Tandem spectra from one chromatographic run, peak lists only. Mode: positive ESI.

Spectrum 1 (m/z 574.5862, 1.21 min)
mz  INTENSITY (%)
256.300  100
574.588  33
257.303  11
258.306  2

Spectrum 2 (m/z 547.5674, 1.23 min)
mz  INTENSITY (%)
256.300  100
547.570  39

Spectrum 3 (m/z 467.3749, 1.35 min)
mz  INTENSITY (%)
414.310  100
467.371  99
431.363  70
431.342  36
389.346  31
256.303  28
414.294  14
413.351  14
183.116  14
93.072  3

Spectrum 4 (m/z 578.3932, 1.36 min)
mz  INTENSITY (%)
520.339  100
578.393  14
184.074  12
502.326  6
104.108  2

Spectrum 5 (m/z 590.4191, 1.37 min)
mz  INTENSITY (%)
590.425  100
573.397  31
291.233  8
531.244  6
447.256  4
133.086  3
530.329  2
177.112  2
89.062  2
165.091  2
247.202  2
359.203  1
221.139  1
100.111  1
175.098  1
530.137  1
555.450  1
147.081  1

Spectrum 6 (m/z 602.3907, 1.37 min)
mz  INTENSITY (%)
544.338  100
602.392  13
184.073  12
104.108  7
542.312  6
526.324  6
542.338  4
483.244  4
479.191  4
542.250  2
584.311  2

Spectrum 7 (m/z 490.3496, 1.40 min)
mz  INTENSITY (%)
88.113  100
88.077  66
403.226  5
70.068  4
473.365  2
329.163  2

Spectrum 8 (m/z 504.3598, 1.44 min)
mz  INTENSITY (%)
100.113  100
102.129  63
101.115  38
363.286  26
486.286  10
405.248  8
443.987  8
83.087  7
403.207  4
55.057  3
403.237  3
271.239  2
259.157  2
129.018  2

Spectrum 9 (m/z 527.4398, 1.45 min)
mz  INTENSITY (%)
527.442  100
59.063  19
468.280  9
386.276  3
428.352  3
509.292  3
428.325  3
425.223  3
104.109  2
313.274  2
184.073  2
485.152  2
162.947  2
525.759  1
455.190  1
426.228  1
354.173  1
316.952  1

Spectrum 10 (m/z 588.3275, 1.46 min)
mz  INTENSITY (%)
588.334  100
489.233  17
100.113  12
369.162  5
105.072  3
405.941  2
83.084  2
440.203  1
528.306  1
503.346  1
471.240  1
383.134  1

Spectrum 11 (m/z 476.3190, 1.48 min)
mz  INTENSITY (%)
476.322  100
74.098  44
433.241  3
459.337  3
441.307  3
133.083  3
393.184  2
377.196  2
100.113  2
329.162  2
308.112  1

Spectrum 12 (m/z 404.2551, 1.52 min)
mz  INTENSITY (%)
129.019  100
185.081  82
330.163  73
186.084  72
139.003  59
260.158  44
362.226  43
157.014  43
130.022  35
259.154  28
217.034  28
274.100  26
329.162  22
140.007  22
111.009  21
213.074  18
158.017  18
214.079  17

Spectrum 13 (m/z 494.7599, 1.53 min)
mz  INTENSITY (%)
256.297  100
441.346  31
184.072  20
459.352  16
476.336  8
100.107  7

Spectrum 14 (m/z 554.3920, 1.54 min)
mz  INTENSITY (%)
496.340  100
184.074  16
554.391  12
478.330  7
104.108  3

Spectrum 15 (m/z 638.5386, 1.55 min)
mz  INTENSITY (%)
638.536  100
534.289  48
184.074  43
496.341  23
100.113  22
578.382  11
478.250  6
580.371  5
478.341  4
518.316  4
621.398  4
539.439  4
104.110  3
459.249  3
620.392  3
578.343  3
256.295  2
478.271  2

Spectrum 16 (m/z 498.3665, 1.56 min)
mz  INTENSITY (%)
184.074  100
480.333  69
185.077  50
186.079  37
104.108  25
105.112  10
125.001  8
315.281  6
86.099  5
421.263  4
496.761  4

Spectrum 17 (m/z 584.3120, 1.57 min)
mz  INTENSITY (%)
584.312  100
497.341  30
496.342  13
421.234  10
525.234  10
184.077  5
104.106  4
524.319  3
479.333  3
459.243  2
549.444  2
524.330  1
521.412  1
185.075  1
525.186  1
521.445  1
503.419  1
495.756  1

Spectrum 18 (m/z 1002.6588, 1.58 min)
mz  INTENSITY (%)
1002.655  100
991.672  15
496.341  6
518.319  4
534.296  4
754.986  1
459.248  1
616.178  1
104.106  1
478.331  1
510.357  1
184.072  1

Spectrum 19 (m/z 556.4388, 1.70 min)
mz  INTENSITY (%)
556.443  100
498.347  45
539.421  31
521.420  23
415.283  13
371.228  9
503.409  8
497.345  8
391.357  5
184.076  5
133.089  4
379.281  3
223.170  3
485.396  3
480.333  3
259.196  2
89.062  2
279.233  2

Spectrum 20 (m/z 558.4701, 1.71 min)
mz  INTENSITY (%)
281.248  100
317.270  66
523.436  66
558.464  66
541.445  59
505.424  24
299.259  21
263.238  18
207.174  15
189.165  15
245.226  13
225.185  11
487.408  11
469.405  6
499.226  5
133.105  4
165.168  4
179.145  4

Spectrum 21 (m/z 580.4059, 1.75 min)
mz  INTENSITY (%)
522.356  100
580.407  16
184.074  12
504.344  7
104.108  2

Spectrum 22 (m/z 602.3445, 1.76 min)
mz  INTENSITY (%)
602.344  100
544.337  75
485.263  35
540.217  9
100.113  9
503.250  7
104.108  7
503.227  4
543.266  4
437.204  3
600.436  3
184.074  3
552.316  3
485.306  3
419.281  2
249.119  2
221.132  2
339.303  2

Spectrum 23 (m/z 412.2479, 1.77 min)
mz  INTENSITY (%)
100.114  100
412.252  76
83.087  13
55.059  8
395.270  6
352.983  5

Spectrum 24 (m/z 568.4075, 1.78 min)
mz  INTENSITY (%)
510.356  100
184.074  39
568.407  19
492.347  4
100.114  4
509.265  3

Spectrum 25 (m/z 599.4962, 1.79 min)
mz  INTENSITY (%)
319.195  100
599.499  15
59.064  3

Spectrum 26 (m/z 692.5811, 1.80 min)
mz  INTENSITY (%)
692.579  100
100.113  11
552.321  9
634.405  4
184.073  3
674.435  2
632.428  2
593.474  2
575.462  1
104.110  1
632.287  1
603.166  1
544.334  1
557.450  1
203.006  1
83.087  1
552.819  1
633.336  1

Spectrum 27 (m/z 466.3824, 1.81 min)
mz  INTENSITY (%)
403.353  100
413.346  92
431.353  81
449.362  79
466.381  43
413.331  41
389.341  41
326.101  31
395.339  22
367.329  22
449.391  16
431.329  16
100.113  11
395.318  11
231.170  9
192.141  8
385.351  7
163.149  5

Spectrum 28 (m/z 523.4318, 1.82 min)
mz  INTENSITY (%)
184.074  100
505.348  53
185.077  27
104.108  21
125.001  7
340.293  6
105.111  6
86.098  4
446.276  3
521.698  3

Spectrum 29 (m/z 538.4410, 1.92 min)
mz  INTENSITY (%)
480.344  100
503.408  52
521.424  43
485.398  15
478.186  13
467.392  10
435.247  6
251.190  4
532.352  3
100.112  3
405.378  3
407.313  3
439.299  3
104.110  3
497.266  2
393.293  2
369.281  2
181.026  2

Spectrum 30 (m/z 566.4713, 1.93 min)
mz  INTENSITY (%)
566.478  100
100.113  46
531.435  42
548.298  28
503.403  25
184.074  22
506.328  18
485.413  15
402.236  12
549.346  12
495.417  12
521.400  11
508.375  10
531.382  10
507.247  10
521.426  10
508.354  8
403.300  7

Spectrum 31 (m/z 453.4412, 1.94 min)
mz  INTENSITY (%)
453.441  100
100.114  75
336.329  64
436.342  35
418.342  28
333.143  7
393.229  5
324.197  5
62.987  4
85.025  4
83.088  4
400.337  3
370.199  3

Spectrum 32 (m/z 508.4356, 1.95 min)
mz  INTENSITY (%)
508.439  100
100.114  41
104.108  8
184.076  6
367.286  4
83.088  3
125.001  3
506.756  2
55.057  2
491.382  1
491.278  1
506.815  1
473.358  1
448.303  1

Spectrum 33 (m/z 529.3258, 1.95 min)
mz  INTENSITY (%)
529.330  100
492.343  13
104.110  11
499.801  7
445.210  5
492.277  5
327.296  4
433.208  3
162.947  2
296.053  2
433.276  2
489.235  2
184.070  2
286.940  2
86.096  2
260.921  2
527.628  1
316.957  1

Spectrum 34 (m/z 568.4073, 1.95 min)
mz  INTENSITY (%)
510.356  100
568.408  13
184.074  12
492.345  8
104.108  2

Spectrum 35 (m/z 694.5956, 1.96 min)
mz  INTENSITY (%)
694.597  100
184.073  72
579.533  51
636.421  37
100.113  12
532.342  10
529.334  7
577.493  5
634.402  4
676.466  4
634.274  4
510.353  3
634.460  3
125.000  2

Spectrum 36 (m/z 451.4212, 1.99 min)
mz  INTENSITY (%)
352.323  100
451.425  60
100.114  24
335.296  17
433.341  5
415.348  4
397.305  3
317.276  3

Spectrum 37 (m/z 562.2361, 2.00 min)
mz  INTENSITY (%)
562.233  100
100.112  59
545.431  19
532.321  2

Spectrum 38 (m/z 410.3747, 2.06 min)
mz  INTENSITY (%)
410.375  100
59.063  33
151.076  11
165.091  11
308.230  9
177.091  9
166.096  8
322.245  8
392.321  8
100.114  7
178.095  7
280.202  6
266.185  6
152.078  6
374.315  6
252.168  5
57.073  5
251.165  5

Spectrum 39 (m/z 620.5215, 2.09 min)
mz  INTENSITY (%)
620.521  100
184.073  28
100.113  15
521.425  8
503.401  3
560.368  3
562.319  2
560.349  2
88.116  2
546.356  2
618.402  2
603.434  2
585.455  2
575.465  2
441.360  1
391.337  1
533.288  1
533.350  1

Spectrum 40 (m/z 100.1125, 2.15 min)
mz  INTENSITY (%)
55.058  100
83.088  71
100.115  58
53.042  4

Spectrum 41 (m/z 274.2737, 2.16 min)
mz  INTENSITY (%)
274.272  100
173.125  11
67.055  2
259.165  2
113.948  1

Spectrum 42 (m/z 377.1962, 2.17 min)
mz  INTENSITY (%)
377.198  100
256.967  26
295.192  17
317.190  5
317.204  3
295.217  2
98.973  2
336.217  2

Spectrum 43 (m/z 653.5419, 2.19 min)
mz  INTENSITY (%)
653.547  100
552.438  20
59.064  12
295.196  12
296.197  11
551.427  8
184.072  7
593.402  6
512.403  5
533.353  3
397.273  3
618.385  2
185.075  2
635.391  2
593.317  2
593.338  2
563.332  2
552.480  2

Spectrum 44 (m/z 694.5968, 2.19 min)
mz  INTENSITY (%)
694.595  100
634.436  27
574.421  26
579.537  24
100.113  21
573.419  6
635.334  4
184.071  3
511.340  3
634.471  2
636.435  2
633.441  2
595.447  2
636.409  2
83.089  2
577.493  1
652.445  1
634.384  1

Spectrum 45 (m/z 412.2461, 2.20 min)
mz  INTENSITY (%)
100.113  100
412.244  93
311.171  49
295.196  11
352.207  10
310.169  9
83.089  7
308.159  5
352.193  2

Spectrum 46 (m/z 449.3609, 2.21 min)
mz  INTENSITY (%)
449.364  100
350.192  6
413.347  5
278.168  4
413.333  3

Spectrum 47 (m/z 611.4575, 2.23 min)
mz  INTENSITY (%)
295.194  100
551.433  98
576.470  22
594.488  19
524.372  13
558.456  8
279.232  5
280.231  4
355.214  4
184.076  4
551.355  4
404.360  3
540.453  2
403.342  2
524.354  2

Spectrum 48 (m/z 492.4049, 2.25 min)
mz  INTENSITY (%)
475.381  100
475.301  86
419.234  52
439.357  42
363.172  36
307.109  26
251.204  25
251.047  24
457.355  23
141.018  19
159.035  14
433.274  14
457.375  13
432.246  13
100.111  10
243.178  9
161.089  9
281.316  8

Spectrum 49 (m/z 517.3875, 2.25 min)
mz  INTENSITY (%)
517.383  100
237.144  13
321.243  7
301.210  4
239.161  4
457.177  4
369.163  3
303.223  3
295.195  2
295.217  1
219.134  1

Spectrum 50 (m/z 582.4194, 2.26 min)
mz  INTENSITY (%)
524.372  100
582.428  13
184.074  12
506.362  8
104.109  2

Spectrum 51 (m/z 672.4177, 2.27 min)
mz  INTENSITY (%)
672.419  100
613.344  24
489.352  15
489.372  4
655.507  4
614.175  3
568.326  3
614.189  3
184.079  2
613.299  2
465.236  2
357.114  2
100.115  1
89.058  1
309.186  1
146.983  1

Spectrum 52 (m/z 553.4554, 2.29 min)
mz  INTENSITY (%)
553.458  100
59.063  19
495.353  9
184.076  5
536.435  4
499.443  4
493.300  3
100.113  3
450.259  2
536.130  2
518.429  2
101.111  2
124.998  2
493.231  2
449.202  2
321.220  1
526.385  1
466.341  1

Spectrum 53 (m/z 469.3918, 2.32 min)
mz  INTENSITY (%)
434.374  100
416.364  87
469.391  52
406.385  48
452.381  26
283.169  16
100.113  10
321.220  7
284.182  7
199.175  6
163.147  3
151.108  3

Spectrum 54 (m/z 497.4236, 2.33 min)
mz  INTENSITY (%)
184.072  100
479.327  97
185.078  40
497.429  20
104.109  19
124.997  19
284.265  13
377.186  11
100.110  10
59.063  9
480.403  9
441.218  8
104.101  8
181.163  5
461.397  4
60.085  3

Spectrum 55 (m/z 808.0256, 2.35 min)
mz  INTENSITY (%)
546.352  100
487.277  23
808.037  21
104.108  2

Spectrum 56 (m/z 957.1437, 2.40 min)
mz  INTENSITY (%)
957.145  100
546.353  36
816.023  22
487.279  9
617.178  7
616.177  6
104.107  6
901.465  4
786.483  3
562.318  3
675.247  2
815.516  2
547.358  1
937.496  1
487.309  1
562.343  1

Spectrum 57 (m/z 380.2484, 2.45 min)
mz  INTENSITY (%)
321.211  100
339.184  19
170.992  11
156.980  9
185.009  6
281.103  6
195.124  5
167.041  5
122.974  5
322.213  4
199.028  4
264.270  4
241.066  3
222.147  3
193.144  3
337.154  3
241.074  2

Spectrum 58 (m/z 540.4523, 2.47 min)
mz  INTENSITY (%)
540.450  100
523.435  79
505.425  45
480.206  41
487.417  21
100.113  13
482.331  12
479.193  8
133.083  6
480.341  6
469.397  6
89.063  5
327.195  5
327.215  4
451.388  4
459.413  4
221.149  4
436.183  3

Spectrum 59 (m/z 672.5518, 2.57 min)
mz  INTENSITY (%)
672.556  100
489.358  17
100.114  12
613.356  9
573.454  9
184.074  5
636.398  4
613.417  4
259.177  4
636.455  4
555.433  3
655.479  2
613.318  2
610.313  2
587.339  2
489.289  2
489.318  2
612.398  2

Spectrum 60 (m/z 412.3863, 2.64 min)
mz  INTENSITY (%)
100.114  100
412.388  13
83.089  8
59.063  3
325.287  2
395.315  2

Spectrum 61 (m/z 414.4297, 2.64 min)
mz  INTENSITY (%)
100.113  100
414.430  47
88.114  17
354.240  9
83.087  8
101.115  6
365.307  5
361.341  5
397.204  5
88.077  5
102.128  4
397.335  4
379.320  4
55.057  2
379.354  2

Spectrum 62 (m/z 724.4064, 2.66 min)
mz  INTENSITY (%)
88.115  100
88.076  54
541.388  35
662.226  22
665.366  19
661.449  11
546.375  10
616.178  5

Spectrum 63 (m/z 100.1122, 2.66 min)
mz  INTENSITY (%)
55.058  100
83.088  68
100.114  56
53.043  4

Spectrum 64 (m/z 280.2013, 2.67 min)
mz  INTENSITY (%)
98.978  100
150.027  63
201.046  59
238.158  52
202.047  51
280.197  48
149.027  45
159.031  35
158.997  34
238.199  33
160.005  30
220.099  27
129.069  20
99.987  19
160.038  18
179.075  16
195.107  13
168.074  12

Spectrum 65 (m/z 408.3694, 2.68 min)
mz  INTENSITY (%)
391.339  100
348.230  41
149.024  24
113.133  23
391.285  14
251.047  13
391.261  13
89.058  7
127.086  6
100.115  6
133.088  5
195.121  4
167.035  4
83.087  3

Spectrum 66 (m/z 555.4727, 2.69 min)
mz  INTENSITY (%)
555.473  100
59.063  21
100.111  2
495.176  2

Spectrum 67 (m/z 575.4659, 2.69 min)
mz  INTENSITY (%)
575.463  100
557.458  42
461.357  13
539.444  8
403.356  7
100.114  6
447.346  6
521.412  5
515.310  5
515.354  5
307.247  4
183.146  3
95.087  2
69.069  1
265.214  1
476.363  1
475.366  1

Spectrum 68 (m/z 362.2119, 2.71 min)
mz  INTENSITY (%)
362.212  100
260.965  25
246.093  5

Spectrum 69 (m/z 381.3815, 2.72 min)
mz  INTENSITY (%)
321.212  100
381.381  58
100.112  57
260.953  39
339.203  19
281.138  14
280.097  14
172.948  13
216.954  12
364.327  12
282.184  10
154.953  8
127.091  7
280.171  7
279.097  7
83.082  6
216.983  3
154.937  3

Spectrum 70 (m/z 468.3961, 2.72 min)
mz  INTENSITY (%)
433.370  100
468.399  60
415.360  42
405.375  39
451.383  38
397.345  31
283.171  28
451.363  27
415.346  21
409.184  21
100.113  18
451.343  16
133.090  9
348.247  5
137.129  3

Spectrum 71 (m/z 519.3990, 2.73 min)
mz  INTENSITY (%)
519.406  100
239.162  28
303.225  19
459.225  5
459.275  4
442.324  3
159.066  3
100.113  3
434.294  2
101.115  1

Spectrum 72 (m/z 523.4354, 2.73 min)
mz  INTENSITY (%)
505.417  100
403.226  78
469.404  56
488.424  25
487.442  25
463.263  25
487.409  19
463.331  19
505.461  13
478.188  13
452.411  6
137.137  3

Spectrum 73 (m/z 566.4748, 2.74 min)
mz  INTENSITY (%)
548.376  100
549.453  90
508.368  83
531.449  77
449.354  53
495.423  45
531.429  32
100.111  18
100.120  13
223.176  11
405.347  10
521.433  6
508.399  6
169.120  3
145.094  3

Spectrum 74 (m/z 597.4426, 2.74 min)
mz  INTENSITY (%)
597.448  100
404.361  14
579.495  5
544.372  5
403.364  4
281.247  3
562.476  3
137.059  3
477.337  2
100.113  2
580.499  2
317.272  1
561.481  1
428.365  1
562.508  1
469.372  1
468.350  1
317.253  1

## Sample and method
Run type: pooled QC
Method: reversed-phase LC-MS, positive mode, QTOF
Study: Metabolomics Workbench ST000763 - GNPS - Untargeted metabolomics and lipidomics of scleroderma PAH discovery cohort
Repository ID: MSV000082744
